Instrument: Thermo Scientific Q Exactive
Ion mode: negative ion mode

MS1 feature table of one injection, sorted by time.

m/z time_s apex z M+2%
115.007 75 2.1e5 - -
94.951 76 2.1e5 1 -
115.007 81 2.2e5 - -
94.951 81 2.2e5 - -
94.951 88 2.3e5 - -
94.951 89 2.3e5 - -
95.010 91 2.3e5 - -
106.041 95 4.7e5 - -
94.951 99 2.4e5 - -
159.009 101 2.2e5 - -
95.010 101 2.3e5 - -
81.046 103 2.2e5 - -
94.952 105 2.3e5 - -
94.951 107 2.3e5 - -
134.973 109 3.6e5 - -
199.997 111 3.6e5 - -
273.128 111 1.3e6 2 -
259.112 112 5.9e5 - -
298.943 112 4.7e5 - -
489.278 113 1.3e6 1 -
307.112 113 3.4e5 2 -
649.126 113 2.5e5 1 -
498.931 113 2.3e5 - -
100.946 113 1.2e6 - -
280.117 113 2.6e5 - -
509.331 113 2.1e5 1 -
95.011 114 2.0e5 - -
321.044 114 3.1e5 - -
217.977 114 2.4e5 - -
259.065 114 2.2e5 - -
315.109 115 6.9e5 2 -
243.070 115 2.0e5 - -
305.049 115 5.7e5 1 -
243.032 115 3.5e5 - -
535.283 115 3.0e5 1 -
295.112 115 2.6e5 - -
321.211 115 2.1e5 - -
293.180 116 7.1e5 1 -
281.125 116 3.3e5 - -
465.305 116 2.6e5 - -
289.130 116 2.5e5 - -
332.676 116 2.0e5 - -
309.175 116 4.7e5 1 -
315.128 117 3.3e5 2 -
353.201 117 2.6e5 - -
312.173 118 1.9e6 - -
172.991 118 1.8e6 - -
242.911 118 8.1e5 1 22
332.174 118 4.9e5 - -
239.086 118 4.3e5 2 -
239.998 118 4.1e5 - -
475.289 118 2.8e5 - -
459.231 118 2.5e5 1 -
417.211 118 2.7e5 1 -
313.165 118 4.8e5 - -
281.060 118 4.3e5 - -
309.128 118 3.3e5 - -
240.914 119 1.3e6 - -
483.170 119 9.8e5 - -
535.275 119 2.7e5 - -
249.150 119 7.4e5 - -
315.137 119 6.3e5 - -
504.945 119 4.4e5 1 63
283.111 119 4.2e5 - -
250.145 119 5.9e5 1 -
212.002 120 3.2e5 - -
229.959 120 2.2e5 - -
316.117 120 8.1e5 2 -
263.165 120 3.1e5 1 -
866.506 121 8.4e5 - -
316.135 121 5.7e5 - -
297.128 121 4.0e5 - -
484.173 121 3.0e5 - -
228.913 121 3.9e5 - -
301.112 121 2.2e5 - -
314.976 122 1.8e6 1 9
296.120 122 4.8e5 2 -
385.131 122 3.8e5 1 -
235.097 122 3.0e5 - -
261.150 122 2.7e5 - -
865.503 122 1.6e6 - -
308.120 122 8.3e5 2 -
867.511 122 3.3e5 1 -
841.503 122 3.0e5 - -
316.637 122 2.2e5 3 -
291.201 122 2.2e5 - -
106.041 123 3.1e5 - -
230.013 123 1.7e6 1 5
277.185 123 4.9e5 - -
323.125 123 2.4e5 2 -
195.030 124 4.2e5 - -
324.133 124 2.9e5 2 -
299.078 124 1.4e6 1 -
216.034 124 1.3e6 - -
551.268 124 7.1e5 1 -
223.134 124 7.0e5 - -
269.213 124 5.0e5 1 -
317.125 124 4.8e5 2 -
268.998 124 4.5e5 - -
221.046 124 3.8e5 - -
300.638 124 2.5e5 2 -
293.213 124 2.5e5 - -
291.615 125 1.6e6 2 -
239.014 125 6.8e5 1 -
193.087 125 6.0e5 1 -
247.083 125 3.4e5 2 -
398.336 125 2.8e5 - -
434.239 125 2.6e5 1 -
430.206 125 2.2e5 - -
263.583 125 2.2e5 - -
285.615 125 2.0e6 2 -
284.607 125 3.2e5 2 -
287.620 126 2.7e5 - -
299.095 126 2.6e5 - -
140.976 127 4.8e5 - -
408.222 127 4.7e5 - -
259.970 127 3.7e5 - -
453.395 127 2.4e5 - -
280.613 127 5.9e5 2 -
217.018 127 5.4e5 - -
356.289 127 5.3e5 - -
305.125 127 3.6e5 2 -
554.288 127 2.6e5 - -
209.119 127 2.1e5 - -
280.622 128 1.7e6 2 -
193.051 128 1.2e6 1 -
203.002 128 7.5e5 - -
411.348 128 6.1e5 1 -
169.014 128 4.9e5 - -
313.275 128 2.9e5 - -
277.599 128 2.5e5 - -
255.088 128 1.1e6 2 -
553.284 128 8.2e5 - -
497.168 128 6.6e5 1 -
207.066 128 3.7e5 - -
262.096 128 2.6e5 - -
249.078 129 1.0e6 2 -
257.213 129 6.7e5 - -
179.035 129 1.1e6 1 -
225.133 129 3.3e5 - -
121.066 129 2.7e5 - -
239.129 129 1.0e6 1 -
249.083 129 4.0e5 - -
293.613 129 2.3e5 - -
234.065 130 4.5e5 - -
207.012 130 3.6e5 - -
242.070 130 2.4e5 - -
247.072 130 2.9e5 - -
195.139 130 2.2e5 - -
474.302 131 4.1e5 1 -
369.301 131 1.5e6 1 -
185.028 131 1.2e6 - -
450.302 131 6.6e5 - -
818.506 131 3.9e5 - -
172.025 131 3.2e5 - -
285.244 131 3.1e5 - -
307.628 131 2.0e5 - -
429.321 132 3.7e5 - -
794.506 132 3.7e5 - -
269.132 132 2.8e5 - -
163.487 132 1.6e6 - -
271.228 132 1.2e6 - -
473.165 132 8.5e5 - -
300.620 132 7.4e5 2 -
414.305 132 6.8e5 1 -
465.431 132 6.4e5 - -
285.062 132 5.4e5 - -
339.182 132 5.2e5 - -
437.400 132 4.9e5 - -
291.160 132 4.9e5 - -
796.521 132 3.4e5 - -
342.236 132 3.3e5 - -
567.264 132 3.0e5 - -
315.073 132 2.9e5 - -
797.534 132 2.8e5 - -
411.202 132 2.2e5 - -
357.301 132 2.2e5 - -
384.284 132 2.1e5 - -
416.317 133 1.3e6 - -
426.302 133 1.0e6 - -
137.024 133 8.9e5 - -
440.318 133 8.0e5 - -
793.502 133 7.1e5 - -
817.503 133 6.8e5 - -
325.166 133 4.1e5 - -
767.487 133 4.0e5 - -
493.426 133 3.2e5 - -
279.161 133 3.1e5 - -
93.035 133 3.0e5 - -
413.328 133 2.8e5 - -
452.383 133 2.5e5 - -
253.145 133 2.3e5 - -
428.318 133 8.8e5 - -
327.013 133 6.9e5 - -
455.338 133 5.3e5 - -
213.012 133 4.7e5 - -
354.346 133 3.5e5 - -
551.468 133 3.3e5 - -
535.437 133 3.1e5 - -
386.274 133 2.8e5 - -
409.369 133 2.7e5 - -
398.300 133 2.5e5 - -
272.232 133 2.3e5 - -
441.177 133 2.3e5 - -
511.436 133 2.2e5 - -
385.223 133 2.0e5 - -
515.305 133 9.8e5 - -
493.390 133 6.4e5 1 -
795.518 133 6.0e5 - -
233.155 133 5.9e5 - -
239.093 133 4.4e5 - -
387.275 133 4.0e5 - -
227.056 133 3.7e5 - -
411.275 133 3.0e5 - -
303.109 133 2.7e5 - -
311.151 133 2.6e5 - -
371.207 133 2.5e5 - -
327.459 134 1.2e6 1 -
394.333 134 1.1e6 1 -
181.087 134 7.5e5 - -
361.312 134 6.3e5 - -
465.395 134 5.1e5 - -
459.345 134 4.7e5 - -
311.223 134 3.4e5 - -
121.031 134 3.3e5 - -
361.151 134 3.1e5 - -
309.136 134 3.0e5 - -
415.271 134 2.6e5 - -
453.322 134 2.6e5 - -
497.421 134 2.6e5 - -
315.146 134 2.4e5 - -
281.140 134 2.3e5 - -
393.374 134 2.1e5 - -
367.358 134 1.6e6 1 -
327.004 134 1.1e6 - -
340.330 134 8.8e5 - -
427.306 134 7.8e5 - -
299.223 134 5.8e5 - -
409.237 134 4.7e5 - -
315.182 134 4.3e5 - -
243.051 134 4.3e5 - -
467.301 134 4.0e5 - -
455.302 134 3.9e5 - -
307.120 134 3.7e5 - -
451.305 134 3.7e5 - -
371.244 134 3.5e5 - -
393.321 134 3.0e5 - -
367.176 134 2.8e5 - -
427.234 134 2.5e5 - -
481.317 134 2.5e5 - -
397.187 134 2.3e5 - -
423.221 134 1.5e6 1 21
325.311 134 9.9e5 1 -
351.327 134 8.9e5 1 -
743.488 134 5.8e5 - -
411.216 134 5.5e5 - -
483.333 134 5.0e5 - -
241.108 134 4.2e5 - -
369.155 134 3.9e5 - -
400.278 134 3.6e5 - -
481.426 134 3.5e5 - -
285.135 134 2.9e5 - -
257.228 134 2.9e5 - -
437.328 134 2.7e5 - -
201.113 134 2.7e5 - -
415.198 134 2.5e5 - -
427.270 134 2.5e5 - -
325.094 134 2.5e5 - -
401.183 134 2.4e5 - -
277.145 134 1.8e6 - -
353.343 134 1.3e6 - -
469.343 134 5.2e5 - -
479.411 134 5.1e5 - -
304.071 134 4.5e5 - -
385.150 134 4.4e5 - -
295.082 134 4.2e5 - -
397.151 134 4.2e5 - -
171.012 134 4.0e5 - -
371.135 134 3.8e5 - -
369.119 134 3.5e5 - -
115.921 134 3.4e5 - -
78.724 134 3.3e5 - -
369.228 134 3.3e5 - -
565.448 134 3.1e5 - -
380.318 134 2.9e5 - -
439.270 134 2.8e5 - -
215.165 135 1.8e6 - -
395.353 135 1.4e6 - -
392.317 135 1.2e6 - -
657.487 135 1.0e6 - -
263.131 135 9.4e5 - -
509.421 135 9.2e5 - -
451.379 135 9.2e5 - -
407.317 135 5.6e5 - -
342.247 135 5.3e5 - -
317.249 135 5.3e5 - -
481.390 135 5.3e5 - -
659.504 135 4.9e5 - -
383.171 135 4.4e5 - -
785.498 135 4.2e5 - -
387.215 135 4.1e5 - -
626.271 135 4.1e5 - -
151.040 135 3.8e5 - -
537.380 135 3.4e5 - -
421.333 135 3.4e5 - -
245.067 135 3.2e5 - -
110.976 135 1.9e6 - -
382.331 135 1.7e6 1 -
437.364 135 1.2e6 - -
325.217 135 1.1e6 - -
355.177 135 7.6e5 - -
367.322 135 6.8e5 - -
297.098 135 5.8e5 - -
745.502 135 5.1e5 - -
368.263 135 5.0e5 - -
336.299 135 4.7e5 - -
369.192 135 4.6e5 - -
379.322 135 4.5e5 - -
507.406 135 3.7e5 - -
411.239 135 3.4e5 - -
243.196 135 8.0e5 - -
313.130 135 6.3e5 - -
343.213 135 5.3e5 - -
278.148 135 4.8e5 - -
267.125 135 4.5e5 - -
241.144 135 4.3e5 - -
429.213 135 4.0e5 - -
76.016 135 3.0e5 - -
169.087 136 1.7e6 - -
423.349 136 1.3e6 - -
229.181 136 1.3e6 - -
451.343 136 1.1e6 - -
343.139 136 7.0e5 - -
783.482 136 6.5e5 - -
371.281 136 6.2e5 - -
257.103 136 5.2e5 - -
225.077 136 5.0e5 - -
339.109 136 4.8e5 - -
303.434 136 1.9e6 - -
609.488 136 1.8e6 - -
633.488 136 1.8e6 1 -
223.098 136 8.5e5 - -
341.161 136 7.0e5 - -
383.135 136 6.4e5 - -
354.301 136 6.3e5 - -
324.114 136 6.3e5 - -
427.161 136 5.3e5 - -
495.368 136 3.1e5 - -
135.971 136 2.6e5 - -
613.520 136 1.8e6 1 -
635.504 136 7.9e5 1 -
615.535 136 7.1e5 - -
124.991 136 6.4e5 - -
413.218 136 6.3e5 - -
367.249 136 5.4e5 - -
343.103 137 1.6e6 - -
593.551 137 1.1e6 - -
322.184 137 9.8e5 - -
294.601 137 7.8e5 - -
399.239 137 7.7e5 - -
363.210 137 7.6e5 - -
481.353 137 6.7e5 - -
187.061 137 4.0e5 - -
610.492 137 1.2e6 - -
591.535 137 1.1e6 1 -
323.295 137 8.3e5 - -
95.952 137 7.3e5 - -
288.609 137 7.1e5 - -
495.333 137 3.4e5 - -
215.056 137 3.2e5 - -
261.631 137 1.3e6 - -
315.233 137 1.3e6 - -
313.093 137 1.1e6 - -
96.960 137 1.1e6 - -
283.627 137 1.1e6 - -
455.375 137 9.7e5 - -
73.250 137 9.0e5 - -
225.113 137 8.6e5 - -
168.066 137 8.6e5 - -
523.400 137 8.2e5 - -
288.611 137 7.2e5 - -
70.943 137 4.2e5 - -
156.996 137 1.5e6 - -
413.290 137 9.2e5 - -
553.520 137 9.1e5 - -
273.062 137 8.5e5 - -
375.311 137 5.0e5 - -
249.185 137 4.4e5 - -
377.236 138 1.7e6 - -
279.614 138 1.3e6 - -
801.492 138 1.1e6 - -
112.972 138 1.0e6 - -
319.241 138 1.0e6 - -
377.201 138 1.0e6 - -
203.002 138 9.7e5 - -
480.280 138 8.7e5 - -
167.071 138 4.6e5 - -
208.976 138 4.5e5 - -
539.396 138 4.0e5 - -
82.954 138 4.0e5 - -
